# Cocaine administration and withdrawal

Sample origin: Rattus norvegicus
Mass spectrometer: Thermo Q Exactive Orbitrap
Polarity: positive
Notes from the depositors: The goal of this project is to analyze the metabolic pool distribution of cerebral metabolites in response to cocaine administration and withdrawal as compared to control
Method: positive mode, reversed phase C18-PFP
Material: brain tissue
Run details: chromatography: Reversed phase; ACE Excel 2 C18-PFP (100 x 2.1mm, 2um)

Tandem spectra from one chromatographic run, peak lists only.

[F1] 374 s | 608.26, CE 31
≤ 10 %: m/z 267.06 557.70 558.74 573.34 575.06 576.61 588.58
10–50 %: m/z 559.42 589.28
> 50 %: m/z 590.20 591.28

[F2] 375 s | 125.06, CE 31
≤ 10 %: m/z 125.10
10–50 %: m/z 93.06
> 50 %: m/z 107.04

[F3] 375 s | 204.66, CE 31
≤ 10 %: m/z 60.18 126.18 145.14 149.05 154.12 158.14 159.11 160.00 176.08 177.05
10–50 %: m/z 169.06 170.02 171.98 173.01 178.94
> 50 %: m/z 161.04 186.08 187.08

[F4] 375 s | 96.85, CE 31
≤ 10 %: m/z 55.25 67.36
10–50 %: m/z 79.01
> 50 %: m/z 69.12 97.22

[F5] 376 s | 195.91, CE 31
≤ 10 %: m/z 154.19 178.10
> 50 %: m/z 163.91

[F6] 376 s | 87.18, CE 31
≤ 10 %: m/z 57.06
> 50 %: m/z 55.08 69.09

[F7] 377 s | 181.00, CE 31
≤ 10 %: m/z 132.19 148.11 152.09
10–50 %: m/z 133.14 135.10 162.06 163.05
> 50 %: m/z 134.14 149.00

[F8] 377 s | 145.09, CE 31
≤ 10 %: m/z 86.21 103.20
10–50 %: m/z 85.13 99.10
> 50 %: m/z 127.07

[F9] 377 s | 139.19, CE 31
10–50 %: m/z 125.07 139.07
> 50 %: m/z 107.05 121.07

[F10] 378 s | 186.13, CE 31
≤ 10 %: m/z 111.17 125.21 141.09 142.08 143.10 153.17 155.02 158.02 170.07
10–50 %: m/z 126.18 139.18 140.13 154.02 157.06 168.18 169.05
> 50 %: m/z 110.08 167.08

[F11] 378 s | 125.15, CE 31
≤ 10 %: m/z 125.08
10–50 %: m/z 93.07
> 50 %: m/z 107.05

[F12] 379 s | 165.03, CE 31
≤ 10 %: m/z 119.02 134.98 149.92
10–50 %: m/z 117.99
> 50 %: m/z 132.00 133.02 133.99

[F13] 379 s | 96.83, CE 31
≤ 10 %: m/z 55.37 82.04
10–50 %: m/z 68.45 79.09 97.15
> 50 %: m/z 69.18

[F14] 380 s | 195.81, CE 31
> 50 %: m/z 163.94

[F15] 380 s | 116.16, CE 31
≤ 10 %: m/z 87.10 88.12 97.31 98.08
> 50 %: m/z 70.10 84.05

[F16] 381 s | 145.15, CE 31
≤ 10 %: m/z 86.17 103.18
10–50 %: m/z 85.12 99.05
> 50 %: m/z 127.03

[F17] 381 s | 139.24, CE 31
≤ 10 %: m/z 83.08 95.16 125.02 139.03
10–50 %: m/z 107.05
> 50 %: m/z 121.09

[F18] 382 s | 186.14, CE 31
≤ 10 %: m/z 123.21 141.09 143.05 155.02 159.08
10–50 %: m/z 111.14 126.10 139.17 140.10 153.21 153.96 157.10 158.22 168.07 170.10
> 50 %: m/z 110.09 167.09 169.02

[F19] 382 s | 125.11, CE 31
10–50 %: m/z 93.04 124.99
> 50 %: m/z 107.04

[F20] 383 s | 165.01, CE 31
≤ 10 %: m/z 118.99 123.27 134.95 149.91 150.91
10–50 %: m/z 117.96
> 50 %: m/z 131.98 133.02 133.96

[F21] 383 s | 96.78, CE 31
≤ 10 %: m/z 66.32 68.18
10–50 %: m/z 55.14 79.16 97.00
> 50 %: m/z 69.19

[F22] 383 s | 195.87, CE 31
> 50 %: m/z 164.06

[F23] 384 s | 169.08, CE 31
≤ 10 %: m/z 107.15 109.11 124.07 125.08 126.15 127.06 136.01 139.13 140.10 142.17 152.15
10–50 %: m/z 123.12 137.08 141.13 150.25
> 50 %: m/z 151.08

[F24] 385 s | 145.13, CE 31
≤ 10 %: m/z 86.22
10–50 %: m/z 85.12 99.12
> 50 %: m/z 127.06

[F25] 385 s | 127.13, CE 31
≤ 10 %: m/z 70.98 81.12 82.09 83.20 95.11 98.34 100.12 110.10 127.12
10–50 %: m/z 84.13 85.19 99.23 108.18
> 50 %: m/z 109.07

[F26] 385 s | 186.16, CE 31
≤ 10 %: m/z 153.23 158.16
10–50 %: m/z 111.11 123.11 126.17 139.07 140.11 141.05 143.03 151.14 153.97 155.04 157.10 170.11
> 50 %: m/z 110.09 167.04 168.22 169.06

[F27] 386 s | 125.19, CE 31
10–50 %: m/z 93.12 124.98
> 50 %: m/z 107.04

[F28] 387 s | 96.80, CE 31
≤ 10 %: m/z 67.30 69.70 77.98
10–50 %: m/z 55.14 68.39
> 50 %: m/z 69.09 79.03

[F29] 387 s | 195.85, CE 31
> 50 %: m/z 164.08

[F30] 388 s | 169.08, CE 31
≤ 10 %: m/z 107.08 109.14 122.21 124.09 125.07 126.10 127.18 136.16 140.12 152.13
10–50 %: m/z 123.15 137.07 141.09 150.23
> 50 %: m/z 151.08

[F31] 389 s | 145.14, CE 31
≤ 10 %: m/z 86.10 98.38
10–50 %: m/z 85.15 99.10
> 50 %: m/z 127.03

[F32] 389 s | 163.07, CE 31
≤ 10 %: m/z 101.20 103.10 105.13 116.02 119.09 135.06 144.13 146.10 149.98
10–50 %: m/z 89.14 117.01 117.99 129.99 131.06 145.06
> 50 %: m/z 107.06 131.96 133.95

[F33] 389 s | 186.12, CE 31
≤ 10 %: m/z 141.09 149.15
10–50 %: m/z 111.16 123.22 126.06 139.15 140.15 143.01 151.07 153.04 153.95 157.01 158.13 170.02
> 50 %: m/z 110.08 167.07 168.19 169.08

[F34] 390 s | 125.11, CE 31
≤ 10 %: m/z 93.12 124.97
> 50 %: m/z 107.05

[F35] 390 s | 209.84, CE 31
≤ 10 %: m/z 139.14 164.04 167.14 179.92 181.24 182.06 191.10 192.12
10–50 %: m/z 163.03
> 50 %: m/z 177.97

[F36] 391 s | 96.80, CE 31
≤ 10 %: m/z 56.30 67.53 78.02 80.17 96.91
10–50 %: m/z 55.22 69.06
> 50 %: m/z 79.09

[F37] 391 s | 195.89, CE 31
> 50 %: m/z 164.07

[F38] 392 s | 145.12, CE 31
≤ 10 %: m/z 86.21
10–50 %: m/z 85.13 99.10
> 50 %: m/z 127.02

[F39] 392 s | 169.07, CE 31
≤ 10 %: m/z 107.10 109.16 122.13 125.12 126.09 136.10 140.20 149.05 152.19
10–50 %: m/z 123.14 137.03 141.13 150.32
> 50 %: m/z 151.12

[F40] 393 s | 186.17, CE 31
≤ 10 %: m/z 151.14 155.03
10–50 %: m/z 111.13 120.09 123.22 126.13 139.15 140.17 141.10 142.85 153.97 157.17 158.14
> 50 %: m/z 110.09 167.07 168.24 169.08 170.11

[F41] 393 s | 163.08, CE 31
≤ 10 %: m/z 101.21 103.14 105.12 116.21 119.03 121.15 135.01 144.27 149.99
10–50 %: m/z 89.09 117.12 117.97 129.97 131.07 145.06
> 50 %: m/z 107.15 131.95 133.89

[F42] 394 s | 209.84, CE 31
≤ 10 %: m/z 139.18 164.00 166.19 167.07 180.03 182.04 191.06 192.07
10–50 %: m/z 163.08
> 50 %: m/z 177.85

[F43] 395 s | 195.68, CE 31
> 50 %: m/z 163.92

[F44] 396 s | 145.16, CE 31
≤ 10 %: m/z 86.14
10–50 %: m/z 85.10 99.10
> 50 %: m/z 127.04

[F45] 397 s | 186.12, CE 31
≤ 10 %: m/z 104.09 111.12 153.17
10–50 %: m/z 120.13 123.14 126.10 139.14 140.14 143.01 151.21 154.10 157.08 158.19
> 50 %: m/z 110.06 167.08 168.18 169.09 169.99

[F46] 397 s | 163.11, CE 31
≤ 10 %: m/z 101.12 105.05 116.12 119.05 121.17 127.14 129.97 135.03 144.06 149.97
10–50 %: m/z 89.16 117.08 118.06 131.07 145.06
> 50 %: m/z 107.07 131.99 133.92

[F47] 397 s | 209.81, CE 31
≤ 10 %: m/z 139.15 164.08 167.16 179.95 182.09 191.09 192.03
10–50 %: m/z 163.00
> 50 %: m/z 177.91

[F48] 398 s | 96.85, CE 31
≤ 10 %: m/z 55.28 96.97
10–50 %: m/z 69.08
> 50 %: m/z 79.11

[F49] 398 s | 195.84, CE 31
> 50 %: m/z 164.10

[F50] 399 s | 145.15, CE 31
≤ 10 %: m/z 86.16 98.31
10–50 %: m/z 85.12 99.11
> 50 %: m/z 127.06

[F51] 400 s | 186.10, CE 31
≤ 10 %: m/z 104.13 126.15 158.15
10–50 %: m/z 111.09 120.03 123.22 139.14 140.20 143.02 151.11 152.97 154.06 157.12
> 50 %: m/z 110.07 167.06 168.23 169.08 170.08

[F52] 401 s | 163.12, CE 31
≤ 10 %: m/z 101.12 103.06 105.14 116.11 130.01 135.10 144.27 146.09 150.02
10–50 %: m/z 89.10 117.12 118.02 119.07 131.05 145.08
> 50 %: m/z 107.15 132.04 133.93

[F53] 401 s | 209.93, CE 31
≤ 10 %: m/z 139.10 164.03 167.12 179.92 182.00 191.06 192.03
10–50 %: m/z 163.01
> 50 %: m/z 177.90

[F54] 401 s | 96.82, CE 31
≤ 10 %: m/z 55.19 68.33 69.17 96.95
> 50 %: m/z 79.14

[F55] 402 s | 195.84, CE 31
≤ 10 %: m/z 177.01 178.05
> 50 %: m/z 163.93

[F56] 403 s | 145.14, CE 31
≤ 10 %: m/z 86.13 98.33 103.12
10–50 %: m/z 85.14 99.11
> 50 %: m/z 127.04

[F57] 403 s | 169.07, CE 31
≤ 10 %: m/z 107.13 109.21 122.35 126.21 137.02 140.11 152.18
10–50 %: m/z 123.15 141.12 150.26
> 50 %: m/z 151.12

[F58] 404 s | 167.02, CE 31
≤ 10 %: m/z 105.06 122.56 124.26 125.13 131.12 136.00 140.05 150.07
10–50 %: m/z 107.14 123.21 134.10 138.09 139.18 148.09
> 50 %: m/z 120.15 121.18 134.95 149.06

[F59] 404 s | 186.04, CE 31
≤ 10 %: m/z 95.10 120.18 126.23 153.04 154.09
10–50 %: m/z 104.18 123.10 139.12 140.12 143.17 151.05 157.18 158.10
> 50 %: m/z 110.11 167.09 168.21 169.06 170.10

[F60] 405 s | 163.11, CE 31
≤ 10 %: m/z 101.09 103.16 105.10 116.01 119.06 130.01 135.03 144.13 145.98 150.06
10–50 %: m/z 89.14 117.12 117.97 131.09 145.06
> 50 %: m/z 107.08 131.96 134.01
